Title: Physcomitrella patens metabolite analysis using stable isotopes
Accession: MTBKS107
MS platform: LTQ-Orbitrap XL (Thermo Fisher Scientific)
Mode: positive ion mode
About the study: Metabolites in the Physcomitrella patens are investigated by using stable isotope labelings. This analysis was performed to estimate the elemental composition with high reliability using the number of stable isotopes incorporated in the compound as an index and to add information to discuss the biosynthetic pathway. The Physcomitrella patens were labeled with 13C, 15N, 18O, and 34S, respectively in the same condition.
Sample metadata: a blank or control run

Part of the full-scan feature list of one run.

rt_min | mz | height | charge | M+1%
47.42 | 312.326 | 9.7e3 | - | -
47.42 | 674.484 | 7.5e3 | - | -
47.42 | 484.327 | 6.9e3 | - | -
47.42 | 532.421 | 6.3e3 | - | -
47.42 | 598.380 | 5.6e3 | - | -
47.42 | 372.347 | 5.5e3 | - | -
47.42 | 279.232 | 4.9e3 | - | -
47.42 | 464.359 | 4.9e3 | - | -
47.42 | 348.202 | 4.7e3 | - | -
47.42 | 654.406 | 4.6e3 | - | -
47.42 | 554.161 | 4.6e3 | - | -
47.42 | 614.375 | 4.1e3 | - | -
47.46 | 474.306 | 7.1e3 | - | -
47.46 | 498.328 | 4.5e3 | - | -
47.50 | 271.188 | 4.8e3 | - | -
47.55 | 636.359 | 6.3e3 | - | -
47.55 | 424.291 | 5.4e3 | - | -
47.55 | 680.290 | 5.2e3 | - | -
47.55 | 188.629 | 5.1e3 | - | -
47.55 | 374.290 | 4.9e3 | - | -
47.55 | 427.164 | 4.7e3 | - | -
47.55 | 576.411 | 4.6e3 | - | -
47.55 | 402.285 | 4.2e3 | - | -
47.55 | 430.280 | 4.1e3 | - | -
47.55 | 714.552 | 4.1e3 | - | -
47.59 | 490.374 | 9.8e3 | - | -
47.59 | 658.236 | 5.6e3 | - | -
47.59 | 578.428 | 5.2e3 | - | -
47.59 | 510.328 | 4.3e3 | - | -
47.63 | 634.380 | 5.9e3 | - | -
47.63 | 652.391 | 5.4e3 | - | -
47.63 | 504.390 | 5.1e3 | - | -
47.71 | 518.405 | 9.0e3 | - | -
47.71 | 468.441 | 6.3e3 | - | -
47.71 | 532.312 | 6.2e3 | - | -
47.71 | 606.349 | 6.2e3 | - | -
47.71 | 576.338 | 5.8e3 | - | -
47.71 | 604.370 | 5.6e3 | - | -
47.71 | 478.338 | 5.5e3 | - | -
47.71 | 252.217 | 5.1e3 | - | -
47.71 | 622.380 | 5.0e3 | - | -
47.71 | 508.348 | 5.0e3 | - | -
47.71 | 590.427 | 4.8e3 | - | -
47.71 | 188.653 | 4.6e3 | - | -
47.71 | 728.567 | 4.2e3 | - | -
47.75 | 338.333 | 1.3e4 | - | -
47.75 | 590.463 | 5.6e3 | - | -
47.75 | 582.349 | 4.9e3 | - | -
47.75 | 559.132 | 4.9e3 | - | -
47.75 | 486.343 | 4.6e3 | - | -
47.75 | 602.463 | 4.4e3 | - | -
47.75 | 431.384 | 4.1e3 | - | -
47.75 | 544.457 | 3.8e3 | - | -
47.80 | 321.315 | 6.8e3 | - | -
47.80 | 620.401 | 6.6e3 | - | -
47.80 | 610.344 | 5.9e3 | - | -
47.80 | 544.421 | 5.8e3 | - | -
47.80 | 368.228 | 5.5e3 | - | -
47.80 | 714.588 | 5.5e3 | - | -
47.80 | 734.238 | 5.5e3 | - | -
47.80 | 544.385 | 5.4e3 | - | -
47.80 | 383.400 | 5.3e3 | - | -
47.80 | 625.577 | 5.2e3 | - | -
47.80 | 523.331 | 4.3e3 | - | -
47.80 | 500.431 | 3.6e3 | - | -
47.84 | 558.169 | 1.2e4 | - | -
47.84 | 472.363 | 6.9e3 | - | -
47.84 | 558.178 | 5.7e3 | - | -
47.88 | 548.307 | 5.4e3 | - | -
47.88 | 482.405 | 5.4e3 | - | -
47.88 | 456.369 | 4.7e3 | - | -
47.88 | 486.415 | 4.3e3 | - | -
47.88 | 638.375 | 3.7e3 | - | -
47.92 | 343.332 | 1.5e4 | - | -
47.92 | 408.329 | 7.5e3 | - | -
47.92 | 508.276 | 5.5e3 | - | -
47.92 | 558.400 | 4.8e3 | - | -
47.96 | 675.677 | 9.2e3 | 1 | 58
47.96 | 339.339 | 5.7e3 | - | -
47.96 | 636.396 | 5.6e3 | - | -
47.96 | 518.296 | 5.1e3 | - | -
47.96 | 188.610 | 5.0e3 | - | -
48.00 | 338.348 | 1.5e4 | - | -
48.00 | 646.416 | 5.6e3 | - | -
48.00 | 586.344 | 5.3e3 | - | -
48.00 | 530.369 | 5.1e3 | - | -
48.00 | 444.368 | 5.0e3 | - | -
48.00 | 444.296 | 4.9e3 | - | -
48.00 | 526.432 | 4.8e3 | - | -
48.00 | 602.390 | 4.7e3 | - | -
48.00 | 446.348 | 4.7e3 | - | -
48.05 | 650.375 | 1.4e4 | 1 | 37
48.05 | 188.633 | 7.1e3 | - | -
48.05 | 188.640 | 6.9e3 | - | -
48.05 | 188.623 | 6.6e3 | - | -
48.05 | 188.620 | 6.3e3 | - | -
48.05 | 188.634 | 6.2e3 | - | -
48.05 | 432.332 | 6.1e3 | - | -
48.05 | 188.618 | 6.0e3 | - | -
48.05 | 188.616 | 5.8e3 | - | -
48.05 | 560.343 | 5.6e3 | - | -
48.05 | 188.613 | 5.3e3 | - | -
48.05 | 632.401 | 5.3e3 | - | -
48.05 | 188.643 | 5.2e3 | - | -
48.05 | 338.360 | 5.0e3 | - | -
48.05 | 188.650 | 4.9e3 | - | -
48.05 | 188.606 | 4.9e3 | - | -
48.05 | 494.333 | 4.5e3 | - | -
48.05 | 584.328 | 4.5e3 | - | -
48.05 | 188.653 | 4.2e3 | - | -
48.05 | 662.448 | 4.0e3 | - | -
48.05 | 676.427 | 3.9e3 | - | -
48.09 | 198.081 | 8.2e3 | - | -
48.09 | 570.349 | 7.3e3 | - | -
48.09 | 569.191 | 6.9e3 | - | -
48.09 | 188.626 | 6.7e3 | - | -
48.09 | 188.621 | 6.5e3 | - | -
48.09 | 654.595 | 6.0e3 | - | -
48.09 | 528.302 | 5.8e3 | - | -
48.09 | 427.164 | 5.5e3 | - | -
48.09 | 188.647 | 4.7e3 | - | -
48.09 | 575.105 | 4.7e3 | - | -
48.09 | 188.603 | 4.3e3 | - | -
48.13 | 715.591 | 5.0e3 | - | -
48.13 | 463.382 | 4.5e3 | - | -
48.13 | 642.630 | 4.2e3 | - | -
48.13 | 650.411 | 4.1e3 | - | -
48.17 | 526.322 | 4.4e3 | - | -
48.21 | 338.351 | 6.9e3 | - | -
48.21 | 186.933 | 4.0e3 | - | -
48.21 | 442.353 | 3.8e3 | - | -
48.25 | 273.221 | 1.0e4 | - | -
48.25 | 280.264 | 9.9e3 | - | -
48.25 | 269.248 | 7.0e3 | - | -
48.25 | 608.364 | 7.0e3 | - | -
48.25 | 388.270 | 6.4e3 | - | -
48.25 | 600.520 | 5.1e3 | - | -
48.25 | 502.301 | 4.9e3 | - | -
48.25 | 348.202 | 4.7e3 | - | -
48.25 | 470.384 | 4.7e3 | - | -
48.25 | 291.232 | 4.6e3 | - | -
48.25 | 734.238 | 4.0e3 | - | -
48.25 | 516.353 | 3.6e3 | - | -
48.30 | 554.354 | 5.8e3 | - | -
48.30 | 624.359 | 5.6e3 | - | -
48.30 | 474.270 | 4.2e3 | - | -
48.30 | 867.264 | 4.1e3 | - | -
48.30 | 472.327 | 4.0e3 | - | -
48.30 | 448.327 | 3.7e3 | - | -
48.38 | 634.453 | 6.2e3 | - | -
48.38 | 921.761 | 5.8e3 | - | -
48.38 | 332.207 | 5.8e3 | - | -
48.38 | 464.359 | 4.9e3 | - | -
48.38 | 648.468 | 4.5e3 | - | -
48.38 | 408.223 | 4.5e3 | - | -
48.38 | 318.191 | 4.4e3 | - | -
48.42 | 560.386 | 1.3e4 | - | -
48.42 | 648.432 | 4.8e3 | - | -
48.42 | 518.369 | 4.7e3 | - | -
48.42 | 430.280 | 4.3e3 | - | -
48.47 | 650.375 | 1.4e4 | - | -
48.47 | 404.228 | 5.7e3 | - | -
48.47 | 606.349 | 5.4e3 | - | -
48.47 | 554.193 | 4.9e3 | - | -
48.47 | 625.577 | 4.4e3 | - | -
48.47 | 606.385 | 4.2e3 | - | -
48.51 | 205.086 | 9.8e3 | - | -
48.51 | 562.322 | 4.7e3 | - | -
48.56 | 424.291 | 3.8e3 | - | -
48.60 | 560.387 | 1.6e4 | - | -
48.60 | 562.395 | 5.7e3 | - | -
48.60 | 592.333 | 4.6e3 | - | -
48.60 | 720.526 | 4.5e3 | - | -
48.60 | 662.411 | 4.1e3 | - | -
48.65 | 704.194 | 7.0e3 | - | -
48.65 | 353.145 | 5.5e3 | - | -
48.65 | 566.317 | 5.1e3 | - | -
48.65 | 270.243 | 5.0e3 | - | -
48.65 | 922.763 | 4.6e3 | - | -
48.65 | 730.583 | 4.4e3 | - | -
48.69 | 503.108 | 9.3e3 | - | -
48.69 | 515.329 | 5.7e3 | - | -
48.69 | 400.342 | 5.5e3 | - | -
48.69 | 558.437 | 4.8e3 | - | -
48.69 | 654.603 | 3.8e3 | - | -
48.73 | 519.193 | 1.0e4 | - | -
48.73 | 198.075 | 9.6e3 | - | -
48.73 | 205.195 | 8.9e3 | - | -
48.73 | 452.301 | 8.6e3 | - | -
48.73 | 546.400 | 8.3e3 | - | -
48.73 | 414.358 | 8.3e3 | - | -
48.73 | 546.364 | 7.9e3 | - | -
48.73 | 670.468 | 7.9e3 | - | -
48.73 | 311.277 | 7.6e3 | - | -
48.73 | 612.359 | 7.0e3 | - | -
48.73 | 464.322 | 6.5e3 | - | -
48.73 | 501.463 | 6.4e3 | - | -
48.73 | 728.604 | 6.2e3 | - | -
48.73 | 570.189 | 6.2e3 | - | -
48.73 | 715.591 | 5.5e3 | - | -
48.73 | 680.290 | 5.5e3 | - | -
48.73 | 544.458 | 5.1e3 | - | -
48.73 | 862.589 | 4.4e3 | - | -
48.73 | 684.577 | 4.3e3 | - | -
48.73 | 606.421 | 4.2e3 | - | -
48.73 | 755.658 | 4.2e3 | - | -
48.73 | 416.265 | 4.2e3 | - | -
48.73 | 534.291 | 4.2e3 | - | -
48.78 | 492.403 | 1.0e4 | - | -
48.78 | 198.072 | 9.2e3 | - | -
48.78 | 554.317 | 8.2e3 | - | -
48.78 | 618.385 | 6.3e3 | - | -
48.78 | 622.380 | 6.1e3 | - | -
48.78 | 816.584 | 5.1e3 | - | -
48.78 | 273.167 | 4.6e3 | - | -
48.78 | 470.260 | 4.2e3 | - | -
48.82 | 818.212 | 4.4e3 | - | -
48.87 | 518.398 | 6.3e3 | - | -
48.87 | 506.478 | 6.1e3 | - | -
48.87 | 642.630 | 6.0e3 | - | -
48.87 | 472.428 | 5.9e3 | - | -
48.87 | 522.291 | 5.8e3 | - | -
48.87 | 518.296 | 5.7e3 | - | -
48.87 | 572.328 | 5.0e3 | - | -
48.87 | 548.307 | 4.8e3 | - | -
48.91 | 528.426 | 5.5e3 | - | -
48.95 | 789.592 | 6.7e3 | - | -
48.95 | 954.860 | 6.0e3 | - | -
48.95 | 586.344 | 5.8e3 | - | -
48.95 | 625.577 | 5.5e3 | - | -
48.95 | 526.322 | 4.5e3 | - | -
49.00 | 315.093 | 6.4e3 | - | -
49.00 | 374.217 | 5.4e3 | - | -
49.00 | 496.276 | 4.5e3 | - | -
49.00 | 720.526 | 4.2e3 | - | -
49.00 | 424.290 | 4.2e3 | - | -
49.04 | 806.526 | 8.0e3 | - | -
49.04 | 820.542 | 6.4e3 | - | -
49.04 | 532.312 | 5.4e3 | - | -
49.04 | 717.534 | 5.3e3 | - | -
49.04 | 368.228 | 5.2e3 | - | -
49.04 | 510.327 | 4.6e3 | - | -
49.09 | 664.391 | 8.5e3 | - | -
49.09 | 482.369 | 6.5e3 | - | -
49.09 | 540.302 | 5.5e3 | - | -
49.09 | 452.249 | 5.1e3 | - | -
49.09 | 432.332 | 4.5e3 | - | -
49.09 | 598.380 | 4.3e3 | - | -
49.13 | 540.485 | 1.2e4 | - | -
49.13 | 344.280 | 6.9e3 | - | -
49.13 | 417.285 | 5.8e3 | - | -
49.18 | 502.374 | 7.5e3 | - | -
49.18 | 578.293 | 7.2e3 | - | -
49.18 | 600.483 | 5.6e3 | - | -
49.18 | 508.276 | 5.6e3 | - | -
49.18 | 539.415 | 5.1e3 | - | -
49.18 | 188.613 | 4.7e3 | - | -
49.18 | 554.354 | 4.6e3 | - | -
49.18 | 388.233 | 4.5e3 | - | -
49.22 | 518.405 | 5.1e3 | - | -
49.22 | 502.338 | 4.8e3 | - | -
49.26 | 707.514 | 9.0e3 | - | -
49.26 | 732.225 | 6.6e3 | - | -
49.26 | 688.536 | 5.8e3 | - | -
49.26 | 544.385 | 5.5e3 | - | -
49.26 | 566.354 | 5.5e3 | - | -
49.26 | 444.332 | 5.1e3 | - | -
49.26 | 638.375 | 4.9e3 | - | -
49.31 | 781.226 | 5.9e3 | - | -
49.31 | 922.764 | 5.6e3 | - | -
49.31 | 464.359 | 4.7e3 | - | -
49.35 | 464.374 | 7.5e3 | - | -
49.35 | 688.520 | 6.8e3 | - | -
49.35 | 271.188 | 6.6e3 | - | -
49.35 | 472.400 | 6.1e3 | - | -
49.35 | 299.079 | 5.5e3 | - | -
49.35 | 422.348 | 5.5e3 | - | -
49.35 | 436.342 | 4.7e3 | - | -
49.40 | 706.510 | 1.6e4 | - | -
49.40 | 679.483 | 8.2e3 | - | -
49.40 | 614.375 | 7.5e3 | - | -
49.40 | 566.317 | 6.6e3 | - | -
49.40 | 620.364 | 6.3e3 | - | -
49.40 | 518.369 | 6.0e3 | - | -
49.40 | 634.416 | 5.9e3 | - | -
49.40 | 500.431 | 5.9e3 | - | -
49.40 | 562.323 | 5.6e3 | - | -
49.40 | 568.530 | 5.3e3 | - | -
49.40 | 188.642 | 5.3e3 | - | -
49.40 | 712.609 | 5.2e3 | - | -
49.40 | 556.457 | 5.1e3 | - | -
49.40 | 674.448 | 5.0e3 | - | -
49.40 | 484.275 | 4.6e3 | - | -
49.40 | 540.145 | 4.3e3 | - | -
49.44 | 267.268 | 1.7e4 | - | -
49.44 | 522.291 | 6.7e3 | - | -
49.44 | 456.369 | 6.0e3 | - | -
49.44 | 620.401 | 6.0e3 | - | -
49.44 | 560.416 | 5.8e3 | - | -
49.44 | 405.322 | 4.9e3 | - | -
49.44 | 348.202 | 4.9e3 | - | -
49.48 | 330.264 | 1.4e4 | - | -
49.48 | 442.353 | 4.9e3 | - | -
49.53 | 226.159 | 1.7e4 | - | -
49.53 | 474.343 | 5.7e3 | - | -
49.57 | 644.494 | 6.9e3 | - | -
49.57 | 636.395 | 6.5e3 | - | -
49.57 | 648.468 | 5.4e3 | - | -
49.57 | 802.568 | 5.3e3 | - | -
49.57 | 680.290 | 4.4e3 | - | -
49.62 | 482.311 | 1.2e4 | - | -
49.62 | 526.483 | 6.8e3 | - | -
49.62 | 758.578 | 6.4e3 | - | -
49.62 | 542.442 | 5.3e3 | - | -
49.66 | 574.432 | 9.3e3 | - | -
49.66 | 488.322 | 7.5e3 | - | -
49.66 | 382.244 | 6.5e3 | - | -
49.66 | 756.599 | 5.3e3 | - | -
49.66 | 654.603 | 4.7e3 | - | -
49.66 | 404.228 | 4.5e3 | - | -
49.66 | 572.489 | 4.4e3 | - | -
49.70 | 374.098 | 1.0e4 | - | -
49.70 | 207.159 | 7.1e3 | - | -
49.70 | 601.451 | 5.7e3 | - | -
49.70 | 518.397 | 5.7e3 | - | -
49.70 | 470.260 | 5.3e3 | - | -
49.70 | 554.354 | 4.7e3 | - | -
49.75 | 678.406 | 1.8e4 | - | -
49.75 | 706.438 | 1.1e4 | - | -
49.75 | 299.258 | 7.2e3 | - | -
49.75 | 685.258 | 5.7e3 | - | -
49.75 | 804.547 | 5.7e3 | - | -
49.79 | 600.468 | 9.2e3 | - | -
49.79 | 744.192 | 8.0e3 | - | -
49.79 | 430.353 | 6.9e3 | - | -
49.79 | 580.333 | 6.2e3 | - | -
49.79 | 444.369 | 5.1e3 | - | -
49.79 | 575.106 | 4.5e3 | - | -
49.84 | 421.259 | 1.2e4 | - | -
49.84 | 590.426 | 7.6e3 | - | -
49.84 | 578.098 | 6.1e3 | - | -
49.84 | 418.280 | 5.9e3 | - | -
49.84 | 532.385 | 5.8e3 | - | -
49.88 | 600.447 | 1.8e4 | - | -
49.88 | 572.416 | 1.2e4 | - | -
49.88 | 638.608 | 9.2e3 | - | -
49.88 | 633.150 | 8.5e3 | - | -
49.88 | 606.349 | 6.2e3 | - | -
49.88 | 436.291 | 5.9e3 | - | -
49.88 | 608.546 | 5.0e3 | - | -
49.92 | 458.384 | 1.0e4 | - | -
49.92 | 444.332 | 8.5e3 | - | -
49.92 | 198.072 | 6.6e3 | - | -
49.92 | 684.578 | 5.9e3 | - | -
49.92 | 588.483 | 5.6e3 | - | -
49.97 | 498.416 | 6.3e3 | - | -
50.01 | 556.442 | 1.5e4 | - | -
50.01 | 622.380 | 5.0e3 | - | -
50.05 | 281.051 | 5.9e3 | - | -
50.05 | 582.349 | 5.8e3 | - | -
50.10 | 155.107 | 1.7e4 | - | -
50.10 | 241.074 | 1.6e4 | - | -
50.10 | 361.306 | 1.2e4 | - | -
50.10 | 486.415 | 9.5e3 | - | -
50.10 | 564.374 | 9.0e3 | - | -
50.10 | 628.180 | 8.2e3 | - | -
50.10 | 724.471 | 6.7e3 | - | -
50.10 | 580.333 | 6.6e3 | - | -
50.10 | 648.395 | 6.5e3 | - | -
50.10 | 680.290 | 6.1e3 | - | -
50.10 | 556.421 | 4.9e3 | - | -
50.10 | 652.390 | 4.7e3 | - | -
50.14 | 516.426 | 1.8e4 | - | -
50.14 | 170.096 | 1.7e4 | - | -
50.14 | 595.154 | 1.5e4 | - | -
50.14 | 506.333 | 1.5e4 | - | -
50.14 | 198.074 | 1.1e4 | - | -
50.14 | 201.976 | 8.7e3 | - | -
50.14 | 271.188 | 7.8e3 | - | -
50.14 | 558.437 | 7.4e3 | - | -
50.14 | 560.416 | 7.0e3 | - | -
50.14 | 566.354 | 6.3e3 | - | -
50.14 | 716.604 | 6.2e3 | - | -
50.14 | 832.578 | 5.7e3 | - | -
50.14 | 478.338 | 5.0e3 | - | -
50.19 | 752.502 | 1.9e4 | 1 | 47
50.19 | 705.498 | 9.1e3 | - | -
50.19 | 530.405 | 7.8e3 | - | -
50.19 | 464.322 | 7.7e3 | - | -
50.19 | 486.379 | 7.5e3 | - | -
50.19 | 516.390 | 6.9e3 | - | -
50.19 | 628.551 | 6.3e3 | - | -
50.19 | 572.489 | 6.1e3 | - | -
50.23 | 344.280 | 1.4e4 | - | -
50.23 | 848.574 | 1.1e4 | - | -
50.23 | 484.312 | 7.5e3 | - | -
50.23 | 404.228 | 5.7e3 | - | -
50.27 | 570.509 | 7.7e3 | - | -
50.27 | 626.375 | 7.6e3 | - | -
50.27 | 476.322 | 7.4e3 | - | -
